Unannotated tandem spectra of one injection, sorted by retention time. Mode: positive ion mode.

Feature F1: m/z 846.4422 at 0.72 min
415.2089=100 432.2356=43 846.4359=16 119.0861=13 281.1380=11 135.0809=5 397.1999=3 295.1174=3

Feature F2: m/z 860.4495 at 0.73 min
429.2259=100 446.2489=61 415.2096=59 860.4520=33 432.2349=27 119.0865=11 474.2738=9 281.1324=7 473.2573=6 133.0995=5 446.3980=5 453.1620=3 438.1922=3 445.2462=3 411.1796=3 437.2024=2 454.1722=2 295.1561=2 824.3728=2 295.1186=2 457.2310=2 800.2531=2 135.0813=2 446.3166=2 437.1820=2 446.1105=1 309.1310=1 800.2192=1

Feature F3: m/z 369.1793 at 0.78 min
313.1201=100 369.1828=82 83.0511=16 257.0538=14 175.0165=6 133.0655=3 309.1762=3 155.0718=2 55.0574=2 227.0384=2 105.0725=2 173.0892=2 173.1004=2 57.0760=2 291.1948=1 249.1524=1

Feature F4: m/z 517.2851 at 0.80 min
517.2900=100 103.0883=31 102.1297=28 103.1297=15 119.0853=14 457.1458=14 415.2155=11 88.1139=10 456.9323=7 184.0723=6 323.0728=4 499.2287=2 136.0847=1 60.0800=1

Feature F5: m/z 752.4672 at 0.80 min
415.2105=100 616.1765=22 432.2352=16 438.1964=16 692.1995=13 338.2651=12 119.0862=11 437.1927=10 453.1647=7 337.1005=6 303.2314=5 735.4861=5 692.2388=5 454.1698=5 135.0821=4 661.1980=4 617.1782=3 281.1319=2 337.1712=2 337.1298=2 281.1511=2 337.2259=2 338.2107=2 397.2012=2 692.1579=2 437.1616=1 632.1788=1 337.2438=1

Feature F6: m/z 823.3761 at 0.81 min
437.1927=100 823.3751=44 409.1685=33 616.1728=8 453.1670=6 455.1697=6 438.1977=4 439.1973=4 408.1826=3 407.1796=3 454.1635=3 409.2415=1

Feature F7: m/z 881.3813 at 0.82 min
467.1822=100 881.3887=19 453.1646=18 616.1730=5 437.2006=2 617.1703=1 617.1888=1

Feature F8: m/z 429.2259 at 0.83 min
119.0872=100 133.1014=75 313.1201=67 369.1934=64 257.0541=22 318.9223=21 411.3149=16 369.1725=14 98.9828=12 149.0900=12 411.2104=12 208.9578=11 133.0665=9 129.0594=9 135.0890=7 175.0139=5 309.1801=3 91.0593=2

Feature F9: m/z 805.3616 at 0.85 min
437.1932=100 805.3672=26 391.1792=15 616.1746=4 421.2216=2

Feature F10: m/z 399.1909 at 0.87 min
343.1299=100 399.1923=86 338.9633=41 287.0676=28 256.9636=18 283.1133=15 227.0567=10 299.1646=10 199.0716=8 83.0504=6 343.1574=5 299.1511=5 269.1347=5 119.0902=4 339.0057=3 57.0717=3 55.0578=3 119.0856=2 119.0949=2 133.0619=1

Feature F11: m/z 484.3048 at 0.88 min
484.3045=100 88.1134=35 100.1150=4 425.0976=4 251.1230=2 467.3676=2 88.0733=1 425.1210=1 133.0627=1 482.7645=1 439.1171=1 251.1306=1 55.0568=1 217.1875=1 119.0862=1

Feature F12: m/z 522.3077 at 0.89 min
449.1483=100 522.3021=60 393.0854=43 505.2240=35 346.2735=15 337.0234=11 385.1629=10 105.0699=6 119.0476=6 325.1094=4 260.9943=4 466.1679=3 422.1204=3 329.2471=3 265.1107=2 381.2383=2 131.0818=2 260.9773=2 181.0982=2 115.0565=2 437.2012=1 145.0500=1 163.0647=1 194.0712=1 173.1269=1 159.1172=1 159.0264=1 135.0794=1

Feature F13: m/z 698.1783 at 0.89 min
638.1561=100 698.1769=40 594.1660=21 521.1376=13 656.1670=9 498.1511=2 579.1439=1 550.1788=1

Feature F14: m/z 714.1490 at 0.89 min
654.1251=100 714.1464=64 610.1383=21 672.1384=8 616.1783=2 537.1077=1 672.1058=1 595.1255=1 566.1343=1

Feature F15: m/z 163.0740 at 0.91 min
163.0751=100 105.0347=99 77.0412=42 51.0263=9 102.0921=6 50.0232=3 103.0981=3

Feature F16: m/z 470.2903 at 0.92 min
470.2967=100 453.3589=41 74.0973=34 133.0644=4 429.1413=3 89.0584=3

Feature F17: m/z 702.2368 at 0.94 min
702.2458=100 629.1861=28 684.2347=23 640.1570=20 615.1708=17 616.1721=14 343.1536=11 163.0721=7 618.1722=6 642.1503=5 360.1788=3 660.1742=3 656.1242=3 642.1619=3 615.1945=3 614.1778=3 556.1652=3 619.1723=2 133.0929=1 288.2902=1

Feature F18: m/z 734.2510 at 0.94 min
616.1764=100 638.1574=31 674.2275=23 734.2489=7 594.1719=6 521.1370=4 557.1654=3 617.1867=2 656.1664=2

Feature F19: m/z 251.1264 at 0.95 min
133.0660=100 251.1303=54 149.0258=33 105.0702=23 149.0622=15 177.0548=11 233.1154=9 233.1844=9 93.0723=6 205.1220=6 121.0351=5 77.0409=4 163.0690=4 135.0843=3 130.9780=2 113.9524=1

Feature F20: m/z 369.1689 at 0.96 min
133.0661=100 173.0955=85 369.1701=65 219.1035=45 158.0729=22 145.1010=21 173.1307=18 313.1227=15 233.0637=11 194.0633=10 83.0464=10 105.0668=5

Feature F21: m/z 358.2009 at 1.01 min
358.1993=100 341.0928=48 313.1435=24 149.0226=20 205.0884=13 91.0561=6 228.0917=3 309.2530=2 265.0648=2 229.0412=2 59.0630=2 165.0704=2 152.0645=1 341.2302=1 265.0728=1 247.0569=1 239.0738=1 168.0596=1 167.0821=1

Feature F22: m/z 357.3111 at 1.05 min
59.0636=100 357.3116=92 284.1140=76 340.1734=75 228.0545=38 227.0457=20 322.2426=16 297.2187=11 283.1053=11 298.1672=8 129.0724=7 128.0643=7 59.0845=3 137.1286=3

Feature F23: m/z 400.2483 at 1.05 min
88.1135=100 400.2463=60 133.0656=16 233.1175=15 187.1124=9 119.0863=6 88.0781=6 337.1825=5 300.1568=4 157.0988=3 159.1142=2 383.1760=2 344.1350=2 159.1225=2 383.2641=2 365.3072=1 144.0892=1 120.0884=1 299.1576=1 249.1092=1 145.1044=1 128.0634=1

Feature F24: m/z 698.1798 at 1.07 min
638.1564=100 698.1755=49 594.1656=19 521.1384=12 656.1664=6 498.1538=1 579.1469=1

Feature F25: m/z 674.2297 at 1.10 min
614.1801=100 616.1750=47 674.2254=11 555.1664=5 557.1642=2 638.1556=2

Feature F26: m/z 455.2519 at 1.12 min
455.2561=100 59.0632=37 199.0259=6 133.0693=3 279.2271=2 119.0857=1 438.2260=1

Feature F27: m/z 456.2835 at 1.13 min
456.2813=100 156.1396=21 411.3275=8 59.0614=6 358.9494=3 439.2756=2 88.1139=2 130.0453=2 397.1634=1 98.0984=1 344.9594=1 344.9314=1 171.1161=1 59.0689=1 119.0826=1

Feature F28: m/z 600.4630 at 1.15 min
600.4719=100 479.1859=94 415.2463=32 540.2366=27 503.2015=13 542.3202=8 582.3094=7 177.1184=7 564.2372=7 184.0718=7 89.0576=7 503.1848=7 343.1914=6 415.2686=5 274.2704=5 340.2862=4 322.1777=4 133.0876=4 371.2189=3 503.1655=3 322.2145=3 565.4515=3 274.2817=2 266.0652=2 518.3135=1 301.1494=1

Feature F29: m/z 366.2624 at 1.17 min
88.1138=100 366.2656=32 279.0943=13 349.2749=7 88.0784=5 349.3105=2 331.2664=2 181.0549=2 109.1050=2 165.1006=2 349.2628=2 348.2917=2 265.1501=1 205.1073=1

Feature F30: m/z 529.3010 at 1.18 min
529.3012=100 388.2816=60 386.2765=25 387.2758=16 503.1863=5 340.2859=5 494.3217=5 429.1747=3 385.2834=2 184.0747=2 146.9845=2 503.1626=1 387.2521=1 59.0619=1

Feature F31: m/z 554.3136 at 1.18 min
554.3133=100 385.2733=27 413.2832=17 170.0576=11 184.0730=9 503.1888=9 479.1865=7 483.2411=6 496.3329=6 544.3536=6 542.3218=5 343.1934=3 313.2803=3 537.4095=2 72.0841=2 145.1007=2 519.4099=1 507.2458=1 477.3209=1 413.3197=1 95.0835=1 367.1899=1 93.0669=1 537.3522=1 365.2350=1 365.2809=1 142.0240=1 119.0806=1

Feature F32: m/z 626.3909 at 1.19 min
568.3382=100 184.0733=33 626.3911=16 550.3290=3 503.1868=2 566.2996=1

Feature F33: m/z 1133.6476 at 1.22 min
1133.6481=100 590.3195=12 566.3159=8 614.1786=8 531.2471=4 507.2375=2 608.2982=2 607.2991=1 797.2391=1 516.2872=1 1074.4476=1 568.3439=1 1129.9961=1 606.3101=1 591.3199=1 632.1761=1 517.3069=1 1115.3103=1 407.2630=1

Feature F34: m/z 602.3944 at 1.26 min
544.3394=100 184.0734=38 602.3907=14 526.3329=3 479.1906=2 542.2410=1 481.1877=1

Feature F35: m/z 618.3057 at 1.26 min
618.3055=100 559.1663=69 558.2885=13 500.1510=10 558.1649=9 319.1919=8 502.2558=6 455.1887=5 557.1684=4 499.2056=4

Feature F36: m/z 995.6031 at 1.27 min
494.3228=100 995.6135=39 544.3354=25 616.1780=7 184.0722=4 476.3153=3 520.3477=1 977.4662=1

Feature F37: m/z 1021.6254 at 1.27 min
520.3385=100 1021.6214=47 544.3394=11 184.0723=11 502.3279=2 495.3308=1 494.3213=1

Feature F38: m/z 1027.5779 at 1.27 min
1027.5747=100 526.2908=58 385.2726=33 502.2908=32 361.2731=19 525.2766=2 508.2842=1 520.3321=1 484.2832=1

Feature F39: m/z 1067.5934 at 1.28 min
1067.6046=100 566.3200=61 542.3192=54 507.2412=9 616.1748=8 520.3370=4 590.3221=4 521.3365=4 483.2392=3 184.0720=3 544.3383=3 568.3411=2 543.3181=1 1049.4512=1 483.2715=1 542.2507=1 383.2508=1 617.1683=1 567.3329=1 540.2682=1 540.5963=1

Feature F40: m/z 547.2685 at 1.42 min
184.0732=100 185.0761=25 529.3495=9 125.0010=4 86.0983=2

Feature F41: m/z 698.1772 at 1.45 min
638.1569=100 698.1784=52 594.1668=21 521.1380=13 656.1665=8 579.1429=2 498.1508=2 550.1792=1

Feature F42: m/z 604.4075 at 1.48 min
546.3539=100 184.0726=36 604.4076=15 528.3414=4 317.1827=2 481.1955=1 376.2200=1

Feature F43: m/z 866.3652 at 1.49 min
638.1576=100 866.3667=98 594.1669=13 521.1382=8 656.1650=6 498.1482=2 637.1530=1

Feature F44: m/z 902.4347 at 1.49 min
616.1761=100 674.2249=28 902.4381=17 617.1749=6 557.1679=2 615.1676=2 884.5125=1 184.0757=1

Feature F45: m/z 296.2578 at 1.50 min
296.2592=100 149.0236=14 279.2357=12 279.1606=9 205.0873=4 166.0072=4 254.1468=3 195.0929=3 131.0847=2 243.2140=2 195.1422=2 133.0984=2 261.2289=2 121.0985=2 236.1455=2 184.0208=1 150.0335=1 109.1019=1 159.1091=1 279.1814=1 123.1214=1 254.1598=1 212.1048=1 87.0498=1 79.0532=1 77.0367=1 153.0305=1 139.9969=1

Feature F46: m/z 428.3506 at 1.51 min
368.1986=100 187.0751=65 243.1381=31 299.1988=23 428.3476=23 267.1606=18 355.2651=16 367.1959=12 411.2224=4 369.2078=4 368.2538=4 367.0225=4 361.2749=4 355.2470=4 187.1286=4 100.1114=3 271.1460=3 411.2090=2 411.3232=2 88.1151=2 119.0894=2 267.1852=2 100.1227=2 187.1537=1 411.2674=1

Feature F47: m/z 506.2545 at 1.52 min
489.2258=100 365.2907=43 506.2547=27 249.1119=20 105.0708=19 369.1660=6 363.2917=6 364.3033=4 334.2939=4 263.0840=4 364.2898=3 135.1150=3 119.0540=2 207.1189=2 203.1065=2 121.0590=2 461.1931=2 209.1378=1

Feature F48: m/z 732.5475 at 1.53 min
732.5450=100 547.3320=17 715.5088=4 184.0746=3 133.0861=3 177.1102=3 714.4361=2 221.1361=1 89.0619=1 614.2017=1 309.1826=1 503.3099=1 568.2414=1 318.3107=1 459.2876=1 568.3364=1 518.3146=1 397.2438=1 614.1655=1 654.1294=1

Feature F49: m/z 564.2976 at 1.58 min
547.2667=100 413.1951=32 119.0844=31 505.2424=22 279.1258=13 133.0641=12 547.2151=11 515.3140=7 547.3329=4 129.0559=4 423.3035=4 547.2332=3 184.0765=3 496.3358=3 491.1584=2 185.0748=2 523.1005=2 466.3460=2 443.1988=2 427.1686=2 367.1814=2 309.1678=2 546.1243=2 546.2595=2 507.2513=1 504.2708=1 271.2069=1 313.2599=1

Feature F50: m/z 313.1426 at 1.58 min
149.0236=100 91.0558=85 205.0810=20 205.0919=11 121.0294=10 109.0994=2

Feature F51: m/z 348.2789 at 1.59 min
348.2809=100 330.9983=16 313.2408=11 98.9864=9 252.9990=8 331.2836=6 313.1946=3 174.9880=3 266.1734=3 217.1792=3 136.0600=3 209.1287=3 146.1006=2 183.1104=2 120.0891=2 265.1198=1 228.9642=1 203.1709=1 159.1153=1 121.1040=1 119.0901=1 88.1137=1 313.2758=1

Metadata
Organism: Mus musculus
Material: liver tissue (pooled)
Genotype: control (shLacz adenovirus)
Method: positive mode
Treatment: 5% ethanol diet, 10 days
Study: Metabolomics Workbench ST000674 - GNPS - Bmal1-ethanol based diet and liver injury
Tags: Metabolomics Workbench, ST000674, MS analysis
Accession: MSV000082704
